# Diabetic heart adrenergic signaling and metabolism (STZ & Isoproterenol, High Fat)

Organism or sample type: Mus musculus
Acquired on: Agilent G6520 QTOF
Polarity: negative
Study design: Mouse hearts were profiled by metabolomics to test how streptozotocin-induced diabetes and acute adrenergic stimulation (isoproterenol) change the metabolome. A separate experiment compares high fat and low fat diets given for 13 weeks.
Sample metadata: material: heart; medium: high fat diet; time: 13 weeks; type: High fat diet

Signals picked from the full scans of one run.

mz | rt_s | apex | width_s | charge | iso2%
311.901 | 1487 | 1.1e3 | 54 | - | -
332.852 | 1487 | 9.9e2 | 46 | - | -
176.042 | 1489 | 8.3e2 | 47 | - | -
330.911 | 1494 | 1.0e3 | 11 | - | -
194.901 | 1495 | 2.2e3 | 9 | - | -
116.960 | 1496 | 1.5e3 | 6 | - | -
194.914 | 1497 | 2.1e3 | 12 | - | -
299.496 | 1498 | 2.2e3 | 13 | - | -
294.883 | 1498 | 1.3e3 | 25 | - | -
290.993 | 1498 | 9.7e2 | 7 | - | -
380.895 | 1498 | 9.5e2 | 30 | - | -
208.531 | 1499 | 4.3e3 | 11 | 2 | -
338.485 | 1499 | 2.3e3 | 13 | - | -
172.521 | 1499 | 2.1e3 | 10 | - | -
347.486 | 1499 | 8.7e2 | 13 | - | -
78.957 | 1499 | 8.2e2 | 13 | - | -
134.044 | 1500 | 3.6e3 | 13 | - | -
500.011 | 1500 | 2.0e3 | 11 | 1 | 20
206.063 | 1500 | 1.7e3 | 11 | - | -
382.092 | 1500 | 1.7e3 | 13 | 1 | -
309.500 | 1500 | 1.6e3 | 14 | 2 | -
352.851 | 1500 | 1.5e3 | 78 | - | -
269.514 | 1500 | 1.4e3 | 12 | - | -
581.985 | 1500 | 1.4e3 | 11 | - | -
1112.966 | 1500 | 1.3e3 | 436 | - | -
342.476 | 1500 | 1.0e3 | 8 | - | -
329.479 | 1500 | 1.0e3 | 13 | - | -
522.021 | 1501 | 3.2e3 | 10 | 1 | -
290.492 | 1501 | 3.0e3 | 15 | - | -
346.049 | 1501 | 2.2e3 | 13 | - | -
370.862 | 1501 | 1.4e3 | 38 | - | -
312.494 | 1502 | 1.2e3 | 11 | - | -
599.997 | 1502 | 1.2e3 | 12 | - | -
229.005 | 1503 | 1.2e3 | 23 | - | -
350.853 | 1503 | 9.1e2 | 46 | - | -
828.975 | 1504 | 1.2e3 | 74 | - | -
293.885 | 1506 | 1.5e3 | 50 | - | -
412.816 | 1506 | 8.2e2 | 43 | - | -
287.903 | 1510 | 1.3e3 | 7 | - | -
314.896 | 1516 | 1.0e3 | 20 | - | -
